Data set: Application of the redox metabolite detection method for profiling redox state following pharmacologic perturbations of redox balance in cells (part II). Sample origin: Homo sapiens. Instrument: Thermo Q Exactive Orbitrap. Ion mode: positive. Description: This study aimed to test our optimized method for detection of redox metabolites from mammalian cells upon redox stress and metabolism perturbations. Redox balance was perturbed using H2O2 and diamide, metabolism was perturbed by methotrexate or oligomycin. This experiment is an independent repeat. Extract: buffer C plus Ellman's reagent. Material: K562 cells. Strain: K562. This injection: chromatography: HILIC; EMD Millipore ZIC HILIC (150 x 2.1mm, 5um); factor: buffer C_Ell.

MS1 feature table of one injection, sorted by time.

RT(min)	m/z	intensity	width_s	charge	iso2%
11.13	250.188	5.7e4	13	-	-
11.17	303.047	1.0e6	20	1	-
11.17	191.066	5.0e5	13	-	-
11.17	231.011	2.5e5	39	-	-
11.17	282.096	2.4e5	15	-	-
11.17	372.544	2.0e5	13	-	-
11.17	551.968	1.1e5	28	-	-
11.17	366.115	1.0e5	13	-	-
11.17	313.111	9.4e4	9	-	-
11.17	367.004	8.4e4	17	-	-
11.17	130.086	6.8e4	20	-	-
11.17	450.018	6.4e4	17	-	-
11.17	649.943	6.2e4	9	-	-
11.17	209.153	5.5e4	13	-	-
11.17	252.992	5.3e4	11	-	-
11.17	177.113	4.9e4	22	-	-
11.21	300.107	1.2e6	13	1	-
11.21	744.082	3.8e5	17	1	-
11.21	138.055	3.2e5	13	-	-
11.21	538.083	2.7e5	13	-	-
11.21	343.039	2.5e5	15	-	-
11.21	364.065	2.2e5	13	-	-
11.21	321.057	1.5e5	11	-	-
11.21	665.038	1.0e5	22	-	-
11.21	120.044	6.9e4	9	-	-
11.24	172.060	1.0e5	13	-	-
11.24	134.045	9.0e4	20	-	-
11.24	74.060	5.8e4	15	-	-
11.28	306.094	2.8e5	15	-	-
11.28	333.057	2.4e5	20	-	-
11.28	233.124	2.1e5	17	-	-
11.28	768.031	1.6e5	13	-	-
11.28	334.124	1.1e5	11	-	-
11.28	373.050	9.9e4	20	-	-
11.28	177.050	9.5e4	11	-	-
11.28	934.089	9.4e4	11	-	-
11.28	109.028	8.6e4	13	-	-
11.28	364.100	7.4e4	11	-	-
11.28	351.068	7.0e4	20	-	-
11.28	145.049	6.5e4	31	-	-
11.31	127.039	1.1e6	13	1	-
11.31	261.036	9.5e5	13	1	-
11.31	243.026	9.4e5	15	-	-
11.31	207.005	6.4e5	13	-	-
11.31	631.169	5.4e5	11	-	-
11.31	278.063	5.0e5	13	-	-
11.31	408.161	4.5e5	13	-	-
11.31	521.066	3.2e5	11	-	-
11.31	287.087	2.9e5	15	-	-
11.31	343.053	2.5e5	13	-	-
11.31	543.049	2.3e5	9	-	-
11.31	587.109	2.1e5	11	-	-
11.31	298.052	1.7e5	13	-	-
11.31	431.102	1.4e5	15	-	-
11.31	790.011	1.1e5	15	-	-
11.31	617.696	1.1e5	11	-	-
11.31	184.082	1.1e5	22	-	-
11.31	483.014	9.5e4	13	-	-
11.31	448.363	8.7e4	102	-	-
11.31	488.164	8.4e4	11	-	-
11.31	475.203	8.3e4	11	-	-
11.31	298.992	7.1e4	11	-	-
11.31	565.030	6.8e4	9	-	-
11.35	449.077	1.0e6	15	1	7
11.35	188.175	5.5e5	72	-	-
11.35	378.186	2.5e5	13	-	-
11.35	158.045	1.6e5	15	-	-
11.35	402.977	1.5e5	17	-	-
11.35	471.059	1.0e5	17	-	-
11.35	269.076	8.6e4	11	-	-
11.35	538.164	8.1e4	37	-	-
11.35	362.119	7.1e4	11	-	-
11.35	305.116	6.6e4	9	-	-
11.35	391.043	6.3e4	11	-	-
11.35	709.933	6.3e4	9	-	-
11.35	365.206	6.1e4	17	-	-
11.35	241.082	6.1e4	9	-	-
11.35	198.128	5.7e4	57	-	-
11.39	484.276	8.8e5	17	1	-
11.39	706.082	2.2e5	46	-	-
11.39	204.147	1.2e5	20	-	-
11.39	260.052	1.0e5	15	-	-
11.39	464.373	7.4e4	35	-	-
11.39	238.180	6.0e4	98	-	-
11.39	150.027	5.3e4	20	-	-
11.42	187.000	7.8e5	20	-	-
11.42	370.073	5.0e5	13	1	18
11.42	140.995	3.1e5	17	-	-
11.42	404.025	3.0e5	17	-	-
11.42	243.073	2.7e5	22	-	-
11.42	617.822	2.7e5	41	-	-
11.42	204.027	8.1e4	15	-	-
11.42	758.220	5.0e4	17	-	-
11.46	746.098	7.8e5	15	1	6
11.46	442.146	7.4e5	15	1	-
11.46	208.982	3.6e5	17	-	-
11.46	290.145	2.5e5	15	-	-
11.46	230.964	1.5e5	22	-	-
11.46	768.078	1.3e5	13	-	-
11.46	203.140	7.6e4	9	-	-
11.46	426.007	6.7e4	17	-	-
11.46	450.018	6.0e4	31	-	-
11.46	291.640	6.0e4	9	-	-
11.46	227.175	5.5e4	59	-	-
11.50	304.161	3.2e5	13	-	-
11.50	295.093	2.1e5	13	-	-
11.50	464.128	1.2e5	15	-	-
11.50	263.087	1.2e5	24	-	-
11.50	336.139	1.0e5	11	-	-
11.50	276.155	9.7e4	11	-	-
11.50	291.082	8.4e4	11	-	-
11.50	395.122	7.3e4	9	-	-
11.50	265.055	6.8e4	20	-	-
11.50	328.940	6.2e4	13	-	-
11.50	219.195	4.9e4	11	-	-
11.53	252.992	9.0e4	15	-	-
11.53	706.511	7.8e4	13	-	-
11.53	133.061	5.8e4	9	-	-
11.53	158.081	5.3e4	65	-	-
11.57	645.130	2.8e5	15	1	-
11.57	618.198	2.7e5	33	-	-
11.57	323.069	1.1e5	15	-	-
11.57	206.055	1.0e5	57	-	-
11.57	181.008	9.8e4	24	-	-
11.57	380.857	7.4e4	26	-	-
11.57	460.836	6.2e4	22	-	-
11.57	372.951	6.1e4	15	-	-
11.57	148.080	5.9e4	46	-	-
11.57	240.924	5.8e4	17	-	-
11.57	131.162	5.6e4	115	-	-
11.57	438.854	5.2e4	15	-	-
11.61	142.948	5.9e5	31	-	-
11.61	262.906	2.4e5	28	-	-
11.61	382.865	6.0e4	22	-	-
11.61	128.070	5.7e4	48	-	-
11.64	192.050	2.0e5	13	-	-
11.64	262.139	7.3e4	22	-	-
11.64	766.777	6.1e4	13	-	-
11.64	354.866	5.1e4	24	-	-
11.64	371.265	5.0e4	17	-	-
11.68	339.263	9.1e5	109	1	-
11.68	618.073	2.6e5	50	-	-
11.68	467.996	2.2e5	17	-	-
11.68	340.080	1.8e5	15	-	-
11.68	706.225	1.7e5	48	-	-
11.68	618.323	1.6e5	28	-	-
11.68	705.939	1.4e5	24	-	-
11.68	712.007	8.0e4	9	-	-
11.68	275.934	7.1e4	26	-	-
11.68	164.128	6.5e4	26	-	-
11.68	400.243	6.3e4	63	-	-
11.68	278.202	5.8e4	113	-	-
11.68	159.149	5.7e4	57	-	-
11.68	184.082	5.6e4	9	-	-
11.68	157.074	4.8e4	22	-	-
11.71	201.984	2.4e5	15	-	-
11.71	164.930	1.1e5	26	-	-
11.71	618.448	9.0e4	26	-	-
11.71	212.105	8.0e4	9	-	-
11.71	203.006	7.7e4	26	-	-
11.71	705.794	6.9e4	26	-	-
11.71	173.103	6.4e4	13	-	-
11.71	383.217	5.3e4	22	-	-
11.75	205.154	7.9e5	17	1	-
11.75	146.165	2.6e5	37	-	-
11.75	190.971	1.6e5	11	-	-
11.75	617.697	1.2e5	22	-	-
11.79	168.989	3.9e5	13	-	-
11.79	617.947	3.0e5	59	-	-
11.79	238.037	3.0e5	13	-	-
11.79	234.077	2.9e5	44	-	-
11.79	150.979	1.9e5	13	-	-
11.79	657.122	1.8e5	11	-	-
11.79	212.953	1.8e5	13	-	-
11.79	706.368	1.5e5	33	-	-
11.79	308.081	6.7e4	13	-	-
11.79	210.196	5.3e4	39	-	-
11.79	250.188	5.2e4	50	-	-
11.79	489.965	5.2e4	15	-	-
11.79	749.081	4.9e4	9	-	-
11.79	153.091	4.9e4	44	-	-
11.82	635.140	8.3e5	11	1	8
11.82	454.096	3.5e5	13	1	-
11.82	619.165	1.6e5	13	-	-
11.82	712.221	1.3e5	7	-	-
11.82	309.165	1.2e5	17	-	-
11.82	476.078	8.3e4	9	-	-
11.82	175.119	8.1e4	37	-	-
11.82	711.863	6.9e4	9	-	-
11.82	669.077	6.8e4	9	-	-
11.86	590.089	3.0e5	13	1	-
11.86	147.113	2.4e5	13	-	-
11.86	259.092	1.4e5	13	-	-
11.86	130.086	1.3e5	48	-	-
11.86	428.275	1.1e5	107	-	-
11.86	139.050	8.1e4	152	-	-
11.86	431.383	7.7e4	109	-	-
11.86	310.086	7.7e4	9	-	-
11.86	374.062	7.5e4	98	-	-
11.86	129.102	7.3e4	15	-	-
